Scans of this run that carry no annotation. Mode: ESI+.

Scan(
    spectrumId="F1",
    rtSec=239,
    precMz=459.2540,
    m_z=[89.058, 89.065, 91.075, 105.038, 109.032, 117.102, 121.092, 129.104, 130.081, 133.082, 133.090, 134.099, 157.097, 172.090, 175.044, 177.089, 177.114, 230.110, 234.047, 236.034, 273.099, 276.153, 290.137, 298.179, 342.262, 358.244, 372.180, 378.774, 379.129, 397.180, 419.176, 419.189, 424.185, 432.841, 442.105, 442.289],
    rel_int=[80, 100, 10, 10, 9, 9, 14, 7, 7, 50, 81, 28, 6, 6, 11, 10, 20, 11, 9, 18, 9, 12, 7, 6, 13, 7, 7, 7, 9, 9, 12, 8, 7, 7, 7, 7]
)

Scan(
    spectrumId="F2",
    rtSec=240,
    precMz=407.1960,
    m_z=[191.056, 213.111, 220.190, 236.167, 237.116, 280.196, 293.083, 336.225, 348.229, 364.267],
    rel_int=[51, 33, 40, 46, 32, 30, 31, 100, 89, 55]
)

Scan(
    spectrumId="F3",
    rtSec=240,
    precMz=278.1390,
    m_z=[118.065, 146.060, 147.046, 147.063, 147.070, 178.088, 201.047],
    rel_int=[7, 100, 7, 5, 3, 17, 36]
)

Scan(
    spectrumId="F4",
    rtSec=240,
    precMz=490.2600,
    m_z=[86.098, 87.039, 87.044, 89.062, 90.061, 103.039, 112.106, 119.071, 121.087, 131.069, 131.077, 133.087, 134.089, 147.062, 147.070, 163.098, 175.095, 177.111, 191.094, 219.124, 224.116, 229.161, 235.117, 235.141, 239.138, 261.090, 279.093, 294.752, 297.168, 312.117, 329.113, 429.151, 429.168, 431.142, 444.230, 473.154],
    rel_int=[4, 3, 10, 63, 4, 100, 3, 4, 7, 20, 4, 82, 5, 9, 15, 3, 10, 21, 6, 8, 4, 23, 3, 3, 4, 3, 3, 5, 4, 4, 4, 23, 26, 6, 3, 6]
)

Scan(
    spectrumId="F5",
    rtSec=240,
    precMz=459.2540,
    m_z=[59.052, 87.041, 87.049, 89.055, 89.061, 99.048, 114.093, 120.044, 133.086, 134.090, 169.132, 178.110, 191.037, 192.101, 219.998, 221.144, 233.155, 254.118, 256.118, 274.043, 274.104, 283.181, 285.152, 299.144, 320.158, 328.248, 337.716, 350.232, 364.102, 398.199, 414.328, 416.191, 424.254, 435.145, 442.208, 459.250],
    rel_int=[7, 5, 6, 25, 100, 6, 3, 3, 86, 5, 4, 3, 4, 3, 3, 3, 3, 3, 3, 3, 3, 6, 3, 8, 3, 3, 4, 4, 3, 4, 4, 4, 8, 3, 5, 10]
)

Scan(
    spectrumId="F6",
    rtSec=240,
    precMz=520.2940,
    m_z=[184.133, 276.183, 358.259, 359.262, 359.279],
    rel_int=[5, 5, 100, 18, 5]
)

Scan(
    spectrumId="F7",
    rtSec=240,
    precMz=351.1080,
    m_z=[69.045, 91.025, 94.082, 127.070, 127.079, 133.097, 148.001, 148.914, 150.101, 151.126, 165.108, 171.087, 173.099, 173.108, 190.088, 197.038, 206.169, 208.137, 218.121, 223.147, 224.156, 231.187, 237.011, 243.218, 249.156, 251.047, 253.021, 269.056, 269.066, 270.052, 271.178, 277.106, 293.168, 295.137, 311.062, 334.209],
    rel_int=[9, 17, 10, 22, 9, 19, 11, 7, 8, 26, 16, 9, 15, 19, 14, 8, 7, 9, 11, 51, 18, 22, 7, 7, 7, 23, 7, 100, 43, 32, 16, 7, 7, 9, 8, 8]
)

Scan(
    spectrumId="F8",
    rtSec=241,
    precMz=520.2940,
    m_z=[184.136, 258.168, 268.137, 276.183, 358.259, 359.262, 359.281, 503.319],
    rel_int=[6, 2, 3, 4, 100, 16, 3, 2]
)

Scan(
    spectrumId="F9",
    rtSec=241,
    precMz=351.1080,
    m_z=[91.055, 127.076, 137.064, 149.022, 149.103, 149.111, 151.125, 159.086, 166.056, 171.086, 171.095, 173.105, 176.102, 177.094, 189.099, 193.960, 204.997, 206.128, 209.168, 219.982, 220.094, 223.132, 223.145, 230.156, 231.105, 231.187, 234.147, 235.188, 251.098, 263.131, 269.059, 270.060, 271.171, 311.161, 313.211, 333.179],
    rel_int=[14, 32, 8, 12, 24, 32, 24, 8, 15, 17, 10, 58, 10, 21, 7, 17, 8, 9, 9, 26, 7, 13, 33, 8, 8, 12, 9, 11, 10, 11, 100, 9, 9, 15, 10, 9]
)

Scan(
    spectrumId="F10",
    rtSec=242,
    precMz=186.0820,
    m_z=[55.054, 60.934, 77.036, 83.085, 84.958, 86.027, 87.010, 115.052, 116.066, 123.035, 126.053, 128.068, 130.061, 130.076, 141.073, 142.065, 143.066, 143.078, 156.079, 158.097, 167.070, 170.099, 171.079, 171.102, 171.109, 172.091, 172.112, 182.104, 184.115],
    rel_int=[28, 5, 12, 100, 5, 5, 5, 5, 5, 6, 6, 6, 5, 5, 10, 7, 7, 6, 9, 7, 5, 5, 5, 5, 15, 5, 5, 11, 6]
)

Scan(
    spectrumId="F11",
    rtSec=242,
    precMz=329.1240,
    m_z=[81.071, 146.062, 149.109, 150.113, 151.122, 167.119, 168.123, 231.186, 232.185, 232.195, 247.074, 247.088, 249.196, 250.201, 250.210],
    rel_int=[2, 2, 4, 3, 30, 23, 5, 23, 4, 6, 2, 5, 100, 11, 3]
)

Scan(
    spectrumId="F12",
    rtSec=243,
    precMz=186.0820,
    m_z=[55.045, 55.053, 55.931, 65.033, 83.082, 83.089, 84.096, 86.017, 86.024, 86.033, 91.059, 94.025, 99.006, 103.051, 105.005, 105.065, 107.072, 109.061, 115.057, 116.058, 117.068, 120.058, 128.067, 129.066, 130.068, 130.082, 131.059, 134.062, 141.062, 143.125, 156.081, 157.073, 170.063, 171.103, 172.101, 184.114],
    rel_int=[4, 18, 4, 5, 27, 100, 8, 6, 21, 9, 4, 4, 4, 4, 4, 4, 5, 4, 4, 4, 19, 5, 6, 5, 11, 5, 5, 5, 4, 4, 4, 5, 5, 9, 4, 7]
)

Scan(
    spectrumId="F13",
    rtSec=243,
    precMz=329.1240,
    m_z=[69.047, 81.069, 149.106, 151.124, 167.119, 168.142, 194.137, 231.185, 232.188, 247.070, 249.196, 250.200],
    rel_int=[5, 4, 6, 24, 21, 2, 2, 25, 3, 5, 100, 14]
)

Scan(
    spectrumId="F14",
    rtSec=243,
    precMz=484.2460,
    m_z=[100.111, 114.092, 136.075, 140.065, 196.177, 210.150, 226.153, 227.170, 228.154, 236.129, 238.085, 244.197, 245.187, 263.115, 295.135, 322.254, 323.227, 323.239, 336.234, 337.216, 340.257, 341.236, 341.251, 349.158, 358.268, 358.291, 362.104, 388.911, 392.712, 405.169, 426.704, 450.299, 457.361, 467.321, 467.332, 468.306],
    rel_int=[13, 61, 12, 14, 27, 47, 37, 17, 21, 9, 14, 17, 21, 9, 8, 22, 18, 26, 42, 52, 37, 100, 99, 32, 26, 15, 10, 10, 8, 9, 10, 17, 8, 28, 9, 32]
)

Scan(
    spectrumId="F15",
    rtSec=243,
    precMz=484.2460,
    m_z=[69.068, 114.087, 128.072, 196.168, 209.166, 210.146, 210.158, 214.158, 226.147, 228.159, 229.174, 230.228, 241.137, 241.163, 244.189, 244.209, 245.186, 322.259, 323.234, 323.263, 336.228, 337.213, 340.260, 340.282, 341.245, 354.233, 354.249, 355.223, 357.265, 358.276, 442.222, 450.301, 467.058, 467.306, 467.329, 468.300],
    rel_int=[7, 19, 12, 28, 12, 18, 29, 6, 22, 35, 11, 10, 6, 8, 8, 6, 7, 9, 58, 18, 18, 29, 14, 16, 100, 6, 6, 7, 7, 25, 9, 12, 6, 9, 15, 12]
)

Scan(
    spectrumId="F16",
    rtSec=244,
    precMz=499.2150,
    m_z=[86.058, 112.119, 114.101, 127.074, 129.085, 145.120, 176.123, 210.153, 213.167, 236.121, 240.105, 252.094, 252.134, 263.139, 303.134, 314.044, 343.169, 355.306, 361.097, 363.130, 366.237, 384.155, 413.034, 414.224, 425.186, 434.295, 434.730, 441.167, 442.197, 445.212, 446.165, 455.236, 457.299, 463.251, 464.230, 482.290],
    rel_int=[31, 100, 40, 34, 30, 41, 40, 85, 49, 31, 42, 34, 36, 37, 34, 47, 34, 43, 41, 31, 32, 31, 36, 31, 55, 41, 37, 36, 52, 43, 43, 35, 35, 34, 50, 35]
)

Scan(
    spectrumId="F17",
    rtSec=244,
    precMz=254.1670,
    m_z=[69.070, 70.067, 83.087, 86.100, 93.030, 94.072, 100.079, 107.092, 112.087, 113.065, 114.093, 116.067, 119.084, 127.061, 127.092, 128.106, 130.061, 137.035, 138.098, 139.117, 143.120, 155.092, 155.098, 156.077, 156.138, 158.018, 165.053, 167.070, 171.082, 173.128, 173.167, 195.068, 208.128, 211.101, 212.044, 214.080],
    rel_int=[7, 100, 9, 7, 5, 7, 5, 10, 19, 9, 6, 6, 9, 5, 5, 5, 5, 13, 8, 11, 15, 15, 12, 8, 88, 7, 7, 6, 7, 8, 14, 10, 6, 8, 5, 11]
)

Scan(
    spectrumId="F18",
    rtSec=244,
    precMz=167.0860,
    m_z=[69.041, 69.047, 70.044, 79.057, 81.074, 82.982, 84.935, 84.957, 84.963, 85.966, 91.058, 92.055, 94.068, 95.087, 97.042, 97.064, 103.057, 105.068, 105.072, 107.069, 108.091, 109.010, 115.053, 116.064, 117.071, 125.073, 126.046, 127.049, 133.039, 140.048, 149.096, 151.060, 152.059, 165.067, 165.074],
    rel_int=[13, 6, 4, 5, 3, 2, 2, 44, 100, 3, 7, 2, 3, 3, 4, 3, 4, 7, 2, 2, 4, 4, 3, 2, 3, 3, 4, 2, 2, 3, 2, 3, 3, 3, 3]
)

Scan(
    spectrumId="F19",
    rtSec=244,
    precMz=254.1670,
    m_z=[70.066, 71.069, 71.074, 81.077, 83.043, 83.085, 86.059, 97.104, 105.062, 110.990, 112.085, 112.093, 113.087, 115.056, 121.102, 125.099, 127.058, 130.048, 138.094, 139.111, 143.122, 148.101, 149.022, 150.114, 152.050, 156.136, 156.145, 159.051, 168.145, 172.076, 173.166, 180.083, 184.052, 213.130, 214.173, 236.145],
    rel_int=[100, 5, 5, 8, 3, 5, 4, 5, 3, 4, 7, 7, 3, 4, 3, 4, 3, 3, 5, 4, 3, 3, 4, 3, 6, 22, 13, 6, 3, 5, 8, 5, 4, 4, 3, 8]
)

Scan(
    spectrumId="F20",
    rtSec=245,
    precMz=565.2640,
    m_z=[149.027, 149.072, 171.152, 207.077, 207.093, 228.162, 250.150, 251.086, 253.105, 258.064, 277.097, 311.185, 340.255, 341.155, 351.133, 363.205, 369.135, 373.064, 375.248, 381.054, 410.139, 435.099, 435.182, 435.655, 443.052, 446.027, 483.176, 494.367, 497.235, 521.340, 530.049, 535.380, 547.181, 548.293],
    rel_int=[29, 49, 34, 80, 33, 34, 70, 30, 62, 46, 32, 29, 32, 48, 86, 30, 28, 38, 30, 28, 53, 62, 100, 30, 46, 42, 70, 28, 34, 87, 43, 66, 56, 33]
)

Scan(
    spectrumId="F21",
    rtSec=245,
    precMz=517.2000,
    m_z=[70.062, 107.054, 107.080, 111.047, 112.116, 113.061, 128.077, 155.070, 168.003, 223.918, 233.135, 261.128, 265.099, 274.079, 289.194, 307.197, 314.107, 323.114, 324.226, 334.988, 346.154, 361.175, 373.119, 376.145, 377.009, 405.078, 405.144, 409.068, 430.252, 431.122, 439.228, 460.254, 473.270, 476.987, 481.165, 517.199],
    rel_int=[19, 37, 24, 36, 21, 33, 21, 22, 21, 21, 35, 41, 20, 21, 20, 22, 27, 21, 21, 25, 24, 21, 21, 28, 21, 20, 42, 47, 26, 26, 21, 50, 22, 20, 20, 100]
)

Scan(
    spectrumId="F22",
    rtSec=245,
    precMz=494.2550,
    m_z=[71.072, 115.043, 137.066, 168.017, 180.089, 199.182, 234.111, 251.110, 258.116, 258.145, 268.136, 271.056, 280.158, 303.137, 310.222, 317.084, 319.215, 328.923, 348.220, 356.167, 380.208, 380.253, 380.265, 381.205, 396.030, 448.184, 476.159, 486.080],
    rel_int=[70, 41, 41, 50, 41, 41, 67, 54, 59, 41, 64, 44, 54, 62, 45, 71, 50, 62, 56, 58, 41, 100, 56, 77, 50, 65, 64, 45]
)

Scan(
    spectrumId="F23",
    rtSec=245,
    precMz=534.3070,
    m_z=[100.931, 195.118, 216.117, 232.156, 277.190, 284.185, 288.103, 291.066, 360.083, 375.086, 375.095, 381.154, 384.428, 389.165, 390.176, 390.227, 410.147, 423.145, 437.756, 440.914, 448.213, 451.163, 477.134, 488.315, 488.331, 489.289, 489.332, 489.349, 492.145, 494.155, 498.606, 506.315, 506.337, 507.312, 507.329, 507.387],
    rel_int=[16, 31, 30, 17, 16, 31, 15, 15, 19, 15, 46, 15, 14, 27, 24, 20, 15, 15, 21, 15, 16, 15, 14, 83, 100, 24, 70, 38, 14, 14, 14, 57, 51, 88, 49, 14]
)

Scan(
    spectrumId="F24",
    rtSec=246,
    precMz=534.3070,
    m_z=[112.113, 137.060, 140.068, 191.093, 213.124, 222.066, 274.220, 295.093, 321.216, 333.153, 336.155, 359.088, 374.079, 383.987, 388.175, 388.202, 390.116, 393.125, 396.196, 418.168, 422.956, 460.000, 468.225, 470.113, 488.322, 489.327, 495.422, 503.135, 504.252, 506.341, 507.308, 516.280, 517.272],
    rel_int=[5, 6, 8, 6, 19, 6, 10, 6, 5, 5, 15, 5, 9, 11, 6, 10, 5, 6, 12, 8, 6, 9, 7, 6, 100, 37, 7, 6, 6, 37, 30, 5, 8]
)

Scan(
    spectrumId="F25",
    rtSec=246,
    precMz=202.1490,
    m_z=[55.016, 55.057, 67.000, 69.062, 69.072, 73.938, 79.055, 81.074, 83.081, 83.086, 86.093, 93.083, 98.098, 103.060, 111.018, 114.132, 115.061, 119.049, 123.116, 128.060, 129.075, 131.076, 140.045, 141.055, 143.066, 145.091, 146.096, 146.104, 158.090, 159.067, 172.075, 173.111, 174.090, 177.051, 181.930, 184.173],
    rel_int=[3, 2, 3, 3, 4, 2, 2, 2, 2, 5, 2, 4, 2, 3, 3, 4, 4, 2, 3, 4, 2, 2, 4, 2, 3, 23, 13, 6, 2, 6, 3, 3, 100, 2, 4, 3]
)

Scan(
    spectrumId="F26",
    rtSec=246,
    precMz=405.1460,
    m_z=[109.007, 126.092, 127.082, 131.124, 135.073, 156.109, 172.083, 173.095, 177.107, 178.079, 192.134, 215.107, 228.104, 241.043, 241.145, 244.119, 255.117, 255.130, 260.089, 276.728, 277.237, 281.154, 295.108, 298.095, 301.161, 304.127, 330.170, 342.233, 347.144, 347.168, 348.165, 361.210, 362.164, 367.974, 389.216, 402.101],
    rel_int=[12, 14, 12, 13, 21, 27, 26, 12, 22, 14, 12, 16, 17, 12, 17, 24, 31, 14, 13, 14, 39, 34, 16, 19, 12, 12, 12, 13, 18, 100, 17, 13, 14, 12, 12, 13]
)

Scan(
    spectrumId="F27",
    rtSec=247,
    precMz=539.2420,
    m_z=[108.055, 220.076, 233.138, 236.136, 240.161, 242.127, 251.069, 259.131, 261.126, 269.075, 286.115, 305.114, 316.118, 319.072, 341.252, 350.037, 351.240, 363.165, 367.274, 375.130, 375.792, 407.235, 423.088, 426.323, 440.241, 441.162, 448.086, 449.788, 481.250, 486.172, 486.194, 487.198, 495.228, 504.310, 521.292, 522.197],
    rel_int=[11, 13, 15, 14, 9, 8, 55, 15, 9, 8, 11, 14, 8, 9, 9, 9, 9, 9, 11, 13, 10, 15, 13, 9, 9, 11, 19, 9, 13, 28, 100, 9, 8, 9, 23, 12]
)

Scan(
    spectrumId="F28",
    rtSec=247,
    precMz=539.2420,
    m_z=[108.044, 117.073, 151.058, 152.110, 223.070, 236.137, 251.067, 281.123, 282.214, 305.116, 361.664, 368.092, 420.074, 433.287, 468.181, 486.188, 504.308, 522.233],
    rel_int=[7, 7, 7, 11, 19, 6, 15, 5, 6, 6, 6, 7, 11, 11, 9, 100, 12, 14]
)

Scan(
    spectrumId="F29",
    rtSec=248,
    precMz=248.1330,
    m_z=[69.043, 69.049, 83.086, 91.055, 93.073, 103.053, 103.060, 105.066, 112.113, 120.060, 120.083, 122.062, 123.068, 123.089, 131.045, 132.090, 133.062, 133.091, 137.019, 148.078, 149.057, 150.065, 151.049, 151.118, 151.129, 165.115, 166.089, 166.103, 167.080, 167.117, 167.129, 173.118, 175.123, 202.125, 229.984, 230.167],
    rel_int=[11, 16, 7, 6, 6, 5, 16, 7, 63, 5, 100, 6, 5, 7, 13, 5, 11, 5, 6, 5, 7, 6, 6, 14, 15, 9, 27, 6, 9, 47, 14, 6, 5, 5, 6, 14]
)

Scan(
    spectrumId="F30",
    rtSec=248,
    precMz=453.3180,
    m_z=[109.059, 113.064, 114.088, 114.096, 145.055, 159.147, 162.117, 173.089, 202.060, 208.178, 209.169, 210.163, 226.097, 227.190, 228.161, 244.152, 266.092, 278.079, 310.052, 316.675, 318.091, 319.088, 322.250, 323.258, 330.142, 339.277, 339.286, 340.261, 354.207, 371.196, 435.331, 436.279, 436.331, 436.343, 437.208, 438.219],
    rel_int=[3, 2, 5, 9, 3, 2, 4, 3, 4, 3, 12, 3, 3, 5, 9, 2, 3, 3, 3, 8, 3, 5, 59, 7, 4, 2, 2, 16, 2, 3, 100, 5, 26, 9, 4, 4]
)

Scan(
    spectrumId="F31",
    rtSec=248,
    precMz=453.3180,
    m_z=[114.090, 115.095, 137.142, 145.016, 209.165, 210.176, 227.179, 227.188, 228.167, 247.105, 260.081, 271.061, 275.220, 315.202, 322.236, 322.250, 323.256, 331.142, 333.130, 339.279, 340.261, 348.141, 367.114, 392.116, 394.223, 395.279, 408.129, 412.182, 417.329, 435.332, 436.119, 436.203, 436.218, 436.253, 436.339, 444.294],
    rel_int=[7, 2, 6, 2, 23, 2, 3, 3, 5, 2, 2, 2, 3, 2, 6, 25, 7, 2, 2, 4, 7, 3, 3, 6, 3, 3, 3, 3, 3, 100, 4, 5, 4, 3, 21, 3]
)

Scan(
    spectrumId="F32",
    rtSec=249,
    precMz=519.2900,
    m_z=[89.057, 89.062, 133.087, 134.089, 134.096, 135.109, 175.102, 177.113, 178.115, 211.078, 217.160, 221.143, 245.098, 265.162, 271.063, 275.168, 277.069, 277.126, 278.060, 278.128, 283.168, 293.120, 295.131, 334.178, 342.940, 343.084, 366.158, 372.241, 382.206, 397.945, 443.040, 459.279, 459.800, 460.287, 474.348, 475.307],
    rel_int=[14, 29, 100, 7, 7, 5, 4, 9, 5, 4, 3, 4, 4, 6, 6, 2, 3, 3, 3, 2, 2, 3, 3, 6, 3, 2, 4, 7, 3, 3, 2, 13, 3, 3, 2, 3]
)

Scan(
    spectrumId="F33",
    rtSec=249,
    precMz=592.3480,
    m_z=[112.886, 135.089, 189.124, 213.046, 226.088, 256.096, 264.130, 271.105, 272.058, 305.182, 319.238, 379.279, 387.144, 399.122, 402.184, 426.181, 428.160, 449.261, 449.668, 470.478, 481.261, 487.176, 492.335, 492.362, 493.315, 497.207, 507.102, 516.075, 525.266, 553.090, 562.378, 565.280, 574.330, 575.271, 575.303, 578.615],
    rel_int=[45, 44, 53, 34, 50, 41, 100, 63, 34, 37, 44, 41, 39, 37, 53, 48, 42, 39, 59, 39, 37, 50, 73, 69, 58, 36, 58, 58, 37, 42, 45, 37, 36, 37, 61, 41]
)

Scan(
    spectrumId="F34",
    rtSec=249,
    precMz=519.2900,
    m_z=[73.069, 88.042, 89.055, 89.060, 117.096, 131.068, 133.086, 134.091, 136.063, 177.114, 178.121, 184.078, 221.143, 249.090, 258.086, 268.105, 271.071, 283.181, 283.193, 303.102, 314.836, 324.946, 350.853, 371.236, 415.242, 416.087, 439.798, 459.277, 459.300, 460.281, 466.262, 474.292, 475.292, 484.242, 501.235, 519.284],
    rel_int=[5, 3, 13, 32, 3, 8, 100, 5, 3, 22, 4, 3, 4, 3, 3, 6, 3, 6, 3, 7, 3, 3, 3, 3, 3, 3, 5, 26, 4, 3, 4, 3, 4, 3, 6, 9]
)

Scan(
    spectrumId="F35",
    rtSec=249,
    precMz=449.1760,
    m_z=[152.108, 178.058, 201.137, 210.163, 215.144, 216.057, 222.133, 227.073, 231.083, 236.167, 251.089, 261.128, 272.983, 274.167, 305.153, 322.036, 333.110, 336.234, 337.232, 343.172, 344.138, 350.221, 361.147, 363.117, 363.168, 391.197, 396.062, 399.195, 404.271, 405.165, 406.199, 407.021, 419.117, 421.282, 422.279, 431.166],
    rel_int=[14, 18, 20, 19, 18, 14, 19, 19, 25, 19, 17, 24, 15, 14, 14, 12, 15, 17, 20, 21, 41, 15, 12, 16, 100, 26, 19, 15, 14, 19, 13, 16, 14, 38, 46, 22]
)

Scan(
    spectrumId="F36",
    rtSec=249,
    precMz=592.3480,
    m_z=[176.859, 201.099, 242.111, 253.161, 266.184, 270.148, 277.168, 290.124, 318.119, 321.189, 347.702, 351.180, 370.797, 377.114, 383.218, 412.682, 415.203, 421.067, 421.269, 434.251, 435.225, 459.136, 481.113, 492.351, 530.710, 533.126, 534.845, 549.323, 558.144, 558.159, 562.337, 563.091, 573.656, 582.362],
    rel_int=[27, 21, 100, 21, 21, 19, 20, 20, 37, 24, 22, 19, 24, 22, 21, 26, 58, 19, 31, 21, 23, 20, 50, 96, 20, 28, 29, 22, 36, 27, 19, 24, 22, 33]
)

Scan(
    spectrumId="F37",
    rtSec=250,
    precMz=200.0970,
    m_z=[71.067, 71.930, 72.043, 72.047, 72.940, 80.006, 82.032, 83.086, 83.095, 89.941, 91.060, 95.084, 96.962, 100.042, 100.111, 101.032, 101.050, 105.059, 116.925, 117.930, 117.945, 128.050, 128.065, 129.073, 129.078, 143.080, 146.063, 154.063, 154.075, 155.073, 155.990, 157.089, 172.110, 176.104, 185.090, 185.128],
    rel_int=[4, 2, 8, 6, 4, 2, 4, 23, 4, 5, 6, 3, 13, 100, 2, 2, 4, 2, 6, 4, 3, 9, 2, 2, 7, 2, 2, 11, 5, 2, 4, 6, 2, 3, 5, 2]
)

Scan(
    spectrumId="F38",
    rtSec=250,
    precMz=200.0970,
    m_z=[55.051, 55.055, 72.044, 72.937, 73.032, 82.036, 83.086, 83.091, 91.061, 96.965, 97.976, 100.040, 100.048, 101.037, 105.028, 105.041, 112.012, 113.966, 117.068, 117.934, 120.085, 127.049, 127.056, 127.065, 128.054, 128.061, 135.014, 154.064, 156.080, 158.084, 183.055],
    rel_int=[3, 5, 26, 6, 3, 3, 6, 4, 4, 2, 3, 100, 27, 2, 2, 2, 2, 2, 4, 6, 13, 2, 2, 2, 4, 2, 3, 8, 4, 2, 2]
)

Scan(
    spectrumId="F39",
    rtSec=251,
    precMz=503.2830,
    m_z=[87.039, 87.045, 89.060, 90.066, 99.048, 131.069, 133.087, 134.091, 177.110, 177.117, 235.098, 256.008, 324.112, 345.066, 404.194, 445.166, 445.288, 459.022],
    rel_int=[2, 3, 100, 4, 2, 4, 92, 4, 10, 7, 3, 3, 2, 2, 3, 3, 4, 3]
)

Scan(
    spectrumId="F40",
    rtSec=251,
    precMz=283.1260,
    m_z=[69.045, 96.032, 96.085, 112.111, 122.092, 125.105, 126.135, 131.054, 137.118, 143.101, 143.111, 144.001, 149.093, 149.110, 166.125, 167.115, 167.128, 168.123, 179.039, 185.084, 198.062, 199.042, 200.979, 201.079, 202.087, 202.122, 209.098, 214.123, 239.064, 247.191, 252.085, 265.208, 266.154],
    rel_int=[14, 3, 2, 8, 3, 5, 2, 4, 2, 3, 3, 3, 3, 7, 4, 4, 4, 2, 2, 33, 2, 3, 3, 100, 6, 3, 3, 4, 2, 5, 4, 4, 2]
)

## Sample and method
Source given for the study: cover crops
Preparation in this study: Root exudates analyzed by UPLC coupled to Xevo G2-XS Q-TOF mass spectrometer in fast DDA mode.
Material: root exudate
Dataset: CoverCrop RootExudates LCMS/MS DDA
Tags: cover crops
